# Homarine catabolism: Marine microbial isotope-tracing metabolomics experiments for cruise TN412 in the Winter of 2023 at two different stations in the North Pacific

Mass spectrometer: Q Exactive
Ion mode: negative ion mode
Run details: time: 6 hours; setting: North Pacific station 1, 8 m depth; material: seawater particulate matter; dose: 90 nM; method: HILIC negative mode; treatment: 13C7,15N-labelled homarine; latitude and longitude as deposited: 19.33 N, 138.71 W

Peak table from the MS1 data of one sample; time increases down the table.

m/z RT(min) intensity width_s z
69.008 16.53 1.8e5 9 -
162.078 16.53 8.7e4 32 -
94.040 16.53 6.5e4 34 -
76.003 16.53 6.3e4 35 -
119.035 16.53 5.6e4 13 -
84.027 16.53 5.6e4 15 -
108.044 16.53 5.1e4 7 -
149.035 16.53 5.1e4 18 -
61.017 16.58 1.7e5 11 -
61.004 16.58 6.8e4 7 -
159.030 16.58 5.5e4 23 -
311.398 16.58 5.2e4 8 -
156.056 16.61 1.1e5 20 -
102.055 16.61 4.9e4 30 -
146.024 16.61 4.4e4 58 -
71.013 16.62 5.6e4 110 -
123.055 16.64 3.5e5 25 -
95.024 16.64 3.3e5 7 -
124.051 16.64 3.1e5 8 -
110.035 16.64 3.1e5 7 -
111.055 16.64 2.7e5 7 -
144.056 16.64 1.9e5 8 -
185.083 16.64 9.1e4 23 -
201.078 16.64 8.2e4 15 -
174.078 16.64 7.1e4 8 -
137.046 16.64 6.9e4 31 -
143.035 16.64 6.8e4 21 -
200.057 16.64 6.5e4 12 -
80.916 16.64 6.3e4 48 -
155.035 16.64 6.1e4 22 -
176.057 16.64 5.9e4 24 -
230.105 16.64 4.9e4 6 -
199.062 16.64 4.5e4 8 -
226.073 16.64 4.3e4 6 -
130.040 16.65 4.6e5 7 1
107.024 16.65 4.5e5 6 -
82.040 16.65 4.5e5 8 -
66.008 16.65 4.4e5 8 -
133.051 16.65 4.3e5 7 -
90.009 16.65 4.1e5 7 -
159.067 16.65 3.7e5 7 -
157.051 16.65 3.6e5 7 -
171.067 16.65 3.5e5 7 -
65.997 16.65 3.2e5 8 -
175.062 16.65 3.2e5 7 -
93.008 16.65 2.9e5 9 -
162.066 16.65 2.6e5 7 -
108.019 16.65 2.5e5 11 -
186.078 16.65 2.5e5 6 -
121.040 16.65 2.5e5 7 -
138.066 16.65 2.5e5 7 -
147.067 16.65 2.3e5 7 -
149.046 16.65 2.3e5 7 -
125.035 16.65 2.1e5 9 -
97.040 16.65 2.1e5 8 -
189.078 16.65 1.9e5 7 -
116.024 16.65 1.9e5 7 -
160.051 16.65 1.9e5 6 -
133.040 16.65 1.9e5 6 -
146.071 16.65 1.8e5 7 -
177.077 16.65 1.8e5 8 -
119.024 16.65 1.7e5 7 -
161.046 16.65 1.7e5 7 -
89.013 16.65 1.7e5 8 -
172.062 16.65 1.7e5 7 -
187.062 16.65 1.7e5 7 -
152.046 16.65 1.6e5 6 -
96.056 16.65 1.5e5 11 -
202.073 16.65 1.5e5 7 -
94.029 16.65 1.5e5 7 -
190.073 16.65 1.4e5 6 -
173.083 16.65 1.4e5 9 -
113.035 16.65 1.3e5 12 -
173.046 16.65 1.3e5 13 -
216.089 16.65 1.2e5 8 -
119.060 16.65 1.2e5 7 -
108.056 16.65 1.1e5 19 -
198.078 16.65 1.1e5 13 -
94.004 16.65 1.1e5 8 -
184.062 16.65 1.1e5 17 -
138.030 16.65 1.1e5 7 -
166.061 16.65 1.1e5 19 -
228.089 16.65 1.1e5 28 -
158.046 16.65 1.1e5 11 -
140.046 16.65 1.0e5 15 -
98.035 16.65 1.0e5 19 -
120.019 16.65 1.0e5 8 -
161.082 16.65 9.8e4 8 -
174.067 16.65 9.8e4 8 -
164.046 16.65 9.7e4 25 -
160.062 16.65 8.8e4 20 -
117.019 16.65 8.2e4 6 -
183.067 16.65 8.1e4 22 -
179.057 16.65 8.1e4 6 -
158.072 16.65 7.7e4 15 -
204.089 16.65 7.6e4 10 -
115.029 16.65 7.6e4 14 -
135.067 16.65 7.5e4 14 -
147.030 16.65 7.5e4 22 -
176.082 16.65 7.1e4 24 -
122.071 16.65 6.6e4 23 -
158.035 16.65 6.5e4 21 -
117.045 16.65 6.5e4 12 -
137.054 16.65 6.2e4 9 -
100.003 16.65 6.2e4 27 -
239.105 16.65 5.9e4 7 -
211.073 16.65 5.9e4 8 -
180.077 16.65 5.8e4 5 -
95.060 16.65 5.8e4 18 -
199.073 16.65 5.7e4 23 -
154.061 16.65 5.5e4 5 -
87.019 16.65 4.8e4 52 -
212.132 16.65 4.8e4 92 -
177.041 16.65 4.7e4 18 -
73.016 16.65 4.4e4 15 -
229.084 16.65 4.3e4 16 -
188.094 16.65 4.3e4 12 -
116.034 16.65 4.3e4 6 -
96.044 16.65 4.3e4 12 -
140.965 16.67 1.1e5 46 -
94.992 16.67 1.0e5 47 -
135.055 16.68 1.4e5 13 -
256.236 16.75 4.8e4 9 -
220.944 16.78 4.6e4 26 -
76.969 16.82 8.7e4 176 -
110.035 16.84 2.7e5 9 -
160.051 16.85 1.6e5 11 -
148.062 16.85 4.2e4 9 -
130.040 16.87 4.1e5 11 -
90.009 16.87 3.7e5 7 -
123.055 16.87 3.1e5 11 -
158.035 16.87 5.0e4 11 -
253.924 16.87 4.8e4 19 -
147.056 16.87 4.4e4 10 -
188.057 16.88 6.9e4 8 -
84.044 16.88 5.5e4 58 -
143.035 16.88 5.5e4 9 -
204.089 16.88 5.4e4 9 -
237.089 16.88 5.1e4 9 -
185.046 16.88 4.6e4 8 -
239.105 16.88 4.4e4 7 -
122.071 16.88 4.2e4 7 -
93.045 16.88 4.1e4 9 -
61.004 16.90 6.3e4 13 -
115.014 16.90 4.5e4 13 -
91.021 16.93 1.5e5 79 -
220.944 16.93 5.0e4 12 -
115.003 16.95 4.1e4 32 -
61.017 16.96 1.0e5 20 -
61.017 16.98 1.9e5 23 -
158.963 16.98 5.1e4 31 -
78.918 16.98 4.4e4 41 -
199.062 16.99 5.1e4 6 -
76.987 17.01 2.7e5 10 -
149.054 17.01 4.9e4 29 -
176.046 17.02 5.0e4 8 -
194.905 17.04 9.1e4 58 -
148.112 17.05 4.2e4 19 -
188.094 17.09 4.4e4 15 -
76.990 17.10 3.9e5 223 -
87.044 17.10 2.3e5 436 -
118.926 17.10 5.1e4 32 -
85.040 17.10 4.6e4 24 -
115.075 17.12 1.8e5 146 -
114.933 17.13 8.7e4 51 -
143.035 17.13 6.8e4 24 -
122.071 17.13 6.0e4 22 -
121.059 17.13 5.7e4 19 -
229.084 17.13 5.0e4 48 -
300.924 17.13 4.7e4 36 -
243.100 17.13 4.7e4 15 -
123.030 17.13 4.5e4 19 -
255.100 17.13 4.4e4 5 -
141.001 17.15 1.0e5 24 -
226.928 17.15 4.7e4 7 -
226.073 17.16 5.6e4 17 -
148.062 17.16 4.9e4 31 -
256.922 17.16 4.1e4 7 -
172.051 17.19 4.9e4 28 -
216.089 17.21 1.2e5 23 -
137.046 17.21 9.9e4 4 -
135.030 17.21 8.9e4 19 -
204.089 17.21 8.2e4 13 -
107.037 17.21 8.2e4 12 -
203.093 17.21 7.2e4 20 -
193.973 17.21 7.2e4 27 -
61.027 17.21 7.0e4 51 -
230.105 17.21 5.0e4 20 -
99.925 17.22 6.4e4 65 -
155.035 17.22 6.2e4 30 -
217.073 17.22 4.4e4 7 -
157.011 17.22 4.3e4 60 -
207.088 17.24 4.9e4 16 -
255.100 17.24 4.4e4 6 -
117.020 17.26 8.3e4 6 -
126.030 17.27 5.9e4 20 -
65.997 17.30 3.4e5 16 -
97.040 17.30 2.5e5 10 -
111.019 17.30 1.8e5 10 -
99.019 17.30 1.8e5 6 -
151.062 17.30 9.3e4 23 -
203.057 17.30 5.8e4 35 -
180.077 17.30 4.9e4 37 -
232.084 17.30 4.6e4 28 -
150.066 17.32 3.4e5 26 -
117.928 17.33 1.7e5 56 -
166.054 17.33 1.6e5 353 -
199.073 17.33 4.9e4 25 -
256.947 17.35 9.2e4 52 -
61.036 17.35 4.5e4 12 -
158.035 17.38 7.8e4 23 -
220.938 17.38 5.3e4 8 -
158.963 17.39 4.6e4 5 -
311.897 17.41 9.0e4 14 -
156.056 17.41 8.9e4 13 -
311.398 17.41 6.0e4 55 -
310.898 17.41 5.5e4 24 -
188.094 17.41 4.2e4 9 -
171.138 17.41 4.1e4 65 -
200.057 17.43 4.9e4 24 -
177.041 17.43 4.7e4 29 -
191.975 17.44 1.6e5 436 -
72.992 17.44 5.4e4 20 -
199.073 17.44 4.7e4 11 -
146.024 17.44 4.4e4 6 -
237.124 17.44 4.3e4 10 -
212.017 17.44 4.1e4 57 -
76.987 17.46 2.0e5 6 -
108.056 17.46 1.4e5 6 -
94.004 17.46 1.3e5 6 -
98.035 17.46 1.2e5 6 -
117.020 17.46 1.2e5 6 -
84.027 17.46 9.7e4 8 -
132.019 17.46 7.8e4 35 -
115.014 17.46 6.9e4 12 -
85.040 17.46 5.8e4 6 -
176.057 17.46 5.5e4 29 -
129.030 17.46 4.9e4 16 -
162.030 17.46 4.5e4 9 -
135.038 17.46 4.4e4 15 -
242.105 17.46 4.3e4 12 -
182.056 17.46 4.2e4 7 -
117.019 17.47 5.2e4 18 -
312.897 17.49 4.8e4 44 -
135.944 17.52 1.5e5 8 -
90.970 17.53 4.8e5 143 -
209.009 17.53 2.0e5 10 -
220.944 17.53 6.8e4 31 -
230.955 17.53 5.1e4 18 -
115.003 17.53 4.4e4 40 -
165.019 17.55 1.0e5 10 -
255.923 17.55 6.6e4 12 -
188.094 17.58 5.5e4 6 -
283.630 17.59 4.4e4 55 -
61.002 17.63 2.2e5 4 -
167.057 17.63 4.7e4 31 -
151.039 17.66 4.6e4 25 -
256.922 17.69 5.2e4 9 -
146.024 17.69 4.3e4 10 -
124.039 17.70 4.7e4 32 -
117.928 17.72 2.9e5 17 -
114.933 17.72 1.6e5 13 -
99.925 17.72 1.2e5 13 -
118.926 17.72 9.2e4 11 -
208.949 17.72 4.9e4 11 -
258.944 17.72 4.2e4 10 -
108.044 17.73 4.9e4 28 -
243.100 17.73 4.5e4 19 -
157.011 17.73 4.4e4 11 -
129.030 17.73 4.4e4 8 -
134.894 17.75 6.4e4 11 -
253.924 17.75 5.1e4 17 -
135.982 17.78 5.2e4 33 -
174.974 17.78 4.2e4 29 -
190.974 17.80 4.0e5 447 -
194.905 17.80 1.5e5 15 -
92.032 17.80 1.1e5 25 -
168.077 17.80 4.8e4 16 -
219.088 17.80 4.4e4 18 -
90.009 17.81 3.7e5 16 -
173.046 17.81 1.8e5 55 -
146.071 17.81 1.7e5 31 -
123.019 17.81 1.2e5 57 -
164.082 17.81 9.5e4 56 -
126.030 17.81 7.1e4 43 -
230.105 17.81 6.0e4 30 -
239.105 17.81 4.7e4 16 -
199.073 17.81 4.6e4 16 -
220.938 17.81 4.5e4 29 -
225.089 17.83 7.9e4 48 -
119.035 17.83 6.1e4 21 -
108.039 17.84 1.1e5 49 -
200.094 17.84 1.1e5 70 -
179.057 17.84 1.0e5 22 -
117.019 17.84 1.0e5 12 -
92.026 17.84 4.6e4 8 -
135.038 17.84 4.4e4 19 -
93.008 17.86 3.4e5 68 -
167.057 17.86 5.7e4 4 -
118.004 17.86 4.9e4 9 -
153.030 17.86 4.5e4 4 -
164.057 17.86 4.4e4 7 -
187.073 17.86 4.4e4 5 -
212.132 17.86 4.3e4 14 -
185.083 17.87 1.2e5 10 -
141.066 17.87 4.6e4 8 -
115.050 17.92 4.9e4 12 -
206.068 17.92 4.6e4 9 -
230.955 17.93 4.3e4 11 -
159.067 17.95 4.0e5 64 -
134.981 17.95 2.7e5 480 -
149.046 17.95 2.7e5 59 -
69.008 17.95 2.3e5 41 -
148.062 17.95 7.8e4 16 -
116.034 17.95 7.3e4 13 -
188.094 17.95 6.3e4 22 -
131.043 17.95 5.7e4 37 -
146.046 17.95 5.4e4 35 -
96.044 17.95 4.9e4 34 -
76.987 17.97 2.6e5 10 -
191.057 17.97 1.1e5 40 -
133.059 17.97 9.4e4 48 -
76.003 17.97 9.1e4 16 -
143.035 17.97 7.4e4 14 -
200.057 17.97 6.2e4 78 -
149.035 17.97 5.6e4 71 -
219.088 17.97 5.6e4 9 -
207.088 17.97 5.2e4 43 -
193.073 17.98 1.0e5 8 -
151.050 17.98 7.5e4 53 -
129.030 17.98 5.9e4 19 -
85.040 17.98 5.9e4 44 -
310.898 17.98 5.7e4 35 -
283.638 17.98 5.2e4 368 -
102.055 17.98 5.0e4 20 -
157.011 17.98 4.7e4 6 -
95.024 18.00 4.7e5 55 -
110.035 18.00 4.7e5 42 -
124.051 18.00 4.5e5 48 -
150.066 18.00 4.4e5 68 -
175.062 18.00 4.1e5 64 1
171.067 18.00 4.1e5 71 -
65.997 18.00 4.0e5 31 -
111.055 18.00 3.9e5 31 -
121.040 18.00 3.8e5 56 -
86.024 18.00 3.7e5 38 -
108.019 18.00 3.5e5 43 -
97.040 18.00 3.3e5 43 -
98.024 18.00 3.2e5 54 -
138.066 18.00 3.1e5 30 -
186.078 18.00 2.9e5 56 1
116.024 18.00 2.6e5 55 -
67.029 18.00 2.6e5 22 -
177.078 18.00 2.5e5 50 -
125.035 18.00 2.5e5 54 -
111.019 18.00 2.2e5 62 -
99.019 18.00 2.2e5 39 -
187.062 18.00 2.2e5 58 -
172.062 18.00 2.1e5 24 -
137.035 18.00 2.0e5 67 -
140.046 18.00 1.8e5 30 -
152.046 18.00 1.8e5 44 -
113.035 18.00 1.8e5 22 -
198.078 18.00 1.7e5 59 -
108.056 18.00 1.6e5 53 -
139.050 18.00 1.5e5 29 -
79.029 18.00 1.5e5 9 -
96.008 18.00 1.4e5 52 -
138.030 18.00 1.4e5 22 -
150.030 18.00 1.3e5 47 -
188.057 18.00 1.3e5 25 -
115.029 18.00 1.3e5 15 -
174.078 18.00 1.3e5 7 -
104.024 18.00 1.3e5 10 -
164.046 18.00 1.2e5 60 -
94.004 18.00 1.2e5 12 -
184.062 18.00 1.2e5 45 -
191.093 18.00 1.2e5 14 -
180.077 18.00 1.1e5 6 -
135.030 18.00 1.1e5 32 -
114.019 18.00 1.1e5 34 -
178.062 18.00 1.1e5 31 -
110.024 18.00 1.0e5 41 -
158.035 18.00 1.0e5 15 -
205.073 18.00 9.6e4 11 -
72.992 18.00 9.3e4 15 -
160.062 18.00 9.0e4 55 -
158.072 18.00 8.4e4 27 -
93.045 18.00 7.7e4 19 -
154.061 18.00 7.2e4 19 -
85.003 18.00 6.7e4 7 -
237.089 18.00 6.5e4 9 -
211.073 18.00 6.4e4 104 -
232.084 18.00 6.3e4 8 -
71.013 18.00 6.0e4 48 -
255.100 18.00 5.9e4 31 -
229.084 18.00 5.9e4 30 -
178.073 18.00 5.5e4 38 -
119.048 18.00 5.2e4 24 -
96.019 18.00 5.0e4 18 -
